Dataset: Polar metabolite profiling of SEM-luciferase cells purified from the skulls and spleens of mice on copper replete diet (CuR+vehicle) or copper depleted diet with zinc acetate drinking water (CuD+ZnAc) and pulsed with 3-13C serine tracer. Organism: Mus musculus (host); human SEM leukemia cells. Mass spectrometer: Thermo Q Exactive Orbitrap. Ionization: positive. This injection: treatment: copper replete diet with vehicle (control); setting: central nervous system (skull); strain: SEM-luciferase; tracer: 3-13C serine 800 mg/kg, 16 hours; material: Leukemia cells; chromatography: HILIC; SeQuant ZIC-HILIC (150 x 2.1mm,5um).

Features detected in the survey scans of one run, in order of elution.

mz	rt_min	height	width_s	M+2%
98.071	1.32	1.4e6	5	-
85.076	1.32	1.1e6	5	-
137.082	1.32	8.1e5	5	-
154.097	1.32	6.0e5	5	-
97.076	1.32	5.3e5	5	-
136.086	1.32	4.9e5	5	-
193.108	1.32	4.1e5	7	-
103.086	1.32	3.7e5	7	-
207.122	1.32	3.3e5	15	-
110.071	1.32	2.5e5	18	-
143.081	1.32	1.9e5	18	-
99.055	1.32	1.7e5	27	-
299.150	1.32	1.6e5	58	-
504.330	1.32	1.5e5	25	-
95.060	1.32	1.5e5	29	-
336.297	1.32	1.4e5	53	-
183.137	1.32	1.2e5	6	-
86.060	1.32	1.2e5	19	-
137.082	1.42	1.2e6	5	-
140.081	1.42	1.1e6	5	-
122.071	1.42	9.6e5	5	-
154.097	1.42	7.7e5	5	-
151.097	1.42	6.5e5	15	-
136.086	1.42	6.3e5	5	-
179.092	1.42	6.1e5	7	-
163.097	1.42	6.0e5	6	-
193.108	1.42	5.8e5	7	-
166.097	1.42	5.1e5	5	-
175.097	1.42	4.9e5	5	-
125.070	1.42	4.5e5	78	-
149.081	1.42	4.4e5	7	-
145.097	1.42	4.3e5	6	-
125.082	1.42	4.1e5	7	-
152.081	1.42	4.1e5	6	-
170.092	1.42	3.9e5	8	-
115.086	1.42	3.9e5	5	-
167.092	1.42	3.7e5	7	-
113.070	1.42	3.5e5	19	-
168.112	1.42	3.5e5	8	-
138.066	1.42	3.5e5	5	-
165.113	1.42	3.5e5	22	-
126.066	1.42	3.4e5	6	-
117.065	1.42	3.3e5	7	-
156.076	1.42	3.3e5	15	-
148.086	1.42	3.1e5	13	-
138.102	1.42	2.8e5	7	-
150.102	1.42	2.6e5	9	-
127.086	1.42	2.4e5	14	-
131.081	1.42	2.3e5	8	-
139.086	1.42	1.9e5	19	-
137.070	1.42	1.7e5	9	-
228.119	1.42	1.6e5	16	-
213.096	1.42	1.5e5	7	-
301.129	1.42	1.5e5	62	-
87.055	1.42	1.4e5	6	-
230.135	1.42	1.3e5	26	-
647.380	1.46	1.5e5	21	-
326.364	1.48	2.7e5	47	-
385.159	1.48	2.2e5	41	-
376.299	1.48	1.2e5	19	-
371.143	1.56	3.4e5	77	-
266.165	1.56	2.0e5	26	-
518.223	1.56	1.6e5	74	-
144.927	1.58	1.2e6	95	-
796.510	1.58	1.4e5	81	-
131.085	1.58	1.3e5	22	-
416.370	1.58	1.2e5	14	-
173.136	1.58	1.2e5	28	-
408.286	1.59	2.1e5	55	-
247.160	1.59	1.8e5	64	-
85.076	1.63	8.9e5	10	-
814.528	1.65	7.6e5	9	-
816.541	1.65	4.8e5	9	-
675.642	1.65	2.8e5	7	-
771.482	1.65	2.8e5	10	-
749.500	1.65	2.4e5	10	-
282.269	1.65	1.3e5	14	-
350.141	1.65	1.3e5	64	-
788.513	1.67	1.6e6	9	-
902.547	1.67	1.4e6	10	-
812.513	1.67	1.4e6	9	-
627.500	1.67	1.3e6	9	-
836.515	1.67	1.0e6	8	-
887.535	1.67	8.9e5	8	26
909.518	1.67	8.7e5	9	25
838.529	1.67	8.2e5	9	-
840.544	1.67	8.2e5	8	-
577.485	1.67	5.9e5	9	-
885.519	1.67	4.4e5	10	-
886.526	1.67	4.1e5	9	-
385.254	1.67	3.9e5	18	-
762.497	1.67	3.9e5	10	-
625.484	1.67	3.8e5	10	-
810.494	1.67	3.8e5	9	-
603.500	1.67	3.5e5	9	-
834.498	1.67	2.8e5	6	-
862.529	1.67	2.7e5	7	-
339.273	1.67	2.4e5	7	-
599.468	1.67	2.1e5	8	-
943.395	1.69	6.9e5	9	-
443.279	1.69	3.1e5	15	-
946.377	1.69	3.1e5	5	-
907.502	1.69	2.9e5	6	-
902.366	1.71	1.5e6	9	16
750.509	1.71	1.0e6	21	-
885.338	1.71	7.0e5	10	-
725.496	1.71	6.7e5	26	-
743.508	1.71	4.8e5	28	-
884.514	1.71	4.8e5	8	-
676.269	1.71	4.5e5	11	-
880.560	1.71	4.1e5	14	-
695.325	1.71	3.4e5	7	-
654.296	1.71	3.1e5	9	-
298.335	1.71	2.5e5	45	-
826.529	1.71	2.4e5	7	-
84.508	1.73	1.5e6	6	-
930.398	1.73	9.0e5	8	-
863.604	1.73	5.2e5	22	-
794.536	1.73	5.2e5	29	-
792.522	1.73	5.1e5	20	-
797.556	1.73	4.2e5	15	-
918.344	1.73	4.2e5	8	-
882.573	1.73	3.7e5	11	-
716.488	1.73	3.7e5	17	-
732.306	1.73	3.6e5	11	-
589.132	1.73	3.1e5	13	-
626.488	1.73	2.5e5	9	-
674.253	1.75	6.7e5	11	-
820.588	1.75	4.0e5	17	-
721.326	1.75	3.5e5	5	-
824.621	1.75	3.0e5	9	-
87.621	1.75	2.5e5	7	-
878.543	1.75	2.5e5	9	-
884.583	1.75	2.4e5	10	-
780.558	1.75	2.3e5	10	-
724.494	1.77	1.5e6	34	-
856.554	1.77	1.4e6	30	-
772.589	1.77	1.4e6	24	-
87.398	1.77	1.2e6	22	-
860.586	1.77	1.2e6	22	-
436.316	1.77	1.1e6	15	-
90.066	1.77	9.8e5	26	-
740.488	1.77	8.6e5	23	-
90.064	1.77	6.8e5	22	-
793.561	1.77	5.6e5	24	-
87.623	1.77	5.5e5	25	-
90.177	1.77	5.2e5	22	-
719.312	1.77	5.0e5	11	-
844.623	1.77	4.7e5	20	-
586.195	1.77	4.6e5	14	-
765.493	1.77	4.6e5	8	-
87.287	1.77	4.2e5	15	-
775.608	1.77	4.1e5	21	-
798.565	1.77	4.1e5	11	-
90.176	1.77	4.1e5	17	-
89.953	1.77	4.0e5	17	-
822.568	1.77	3.6e5	15	-
483.034	1.77	3.6e5	13	-
87.061	1.77	3.6e5	16	-
84.395	1.77	3.5e5	16	-
613.223	1.77	2.9e5	9	-
614.449	1.77	2.7e5	64	-
354.284	1.77	2.6e5	6	-
818.572	1.77	2.3e5	9	-
90.290	1.77	2.1e5	7	-
87.733	1.77	1.8e5	7	-
854.539	1.79	1.6e6	21	-
781.525	1.79	1.5e6	33	-
772.552	1.79	1.3e6	25	-
86.951	1.79	1.0e6	25	-
84.620	1.79	1.0e6	21	-
84.285	1.79	9.5e5	26	-
767.545	1.79	9.1e5	22	-
747.538	1.79	8.7e5	29	-
862.600	1.79	8.4e5	21	-
89.842	1.79	8.3e5	25	-
84.618	1.79	8.2e5	20	-
87.511	1.79	8.1e5	21	-
84.283	1.79	8.0e5	25	-
87.175	1.79	7.9e5	26	-
86.950	1.79	7.6e5	25	-
818.606	1.79	7.1e5	57	-
469.948	1.79	6.9e5	29	-
87.509	1.79	6.3e5	21	-
89.840	1.79	6.2e5	21	-
81.392	1.79	6.0e5	26	-
718.504	1.79	5.7e5	34	-
736.542	1.79	4.8e5	18	-
87.174	1.79	4.7e5	24	-
751.513	1.79	4.5e5	28	-
87.063	1.79	4.3e5	18	-
89.952	1.79	3.4e5	13	-
84.731	1.79	2.2e5	7	-
846.638	1.79	1.7e5	7	-
804.520	1.81	1.2e6	52	-
716.525	1.81	4.8e5	21	-
559.167	1.81	4.1e5	15	-
78.173	1.81	3.5e5	14	-
300.688	1.81	3.2e5	5	-
778.447	1.83	1.1e6	14	-
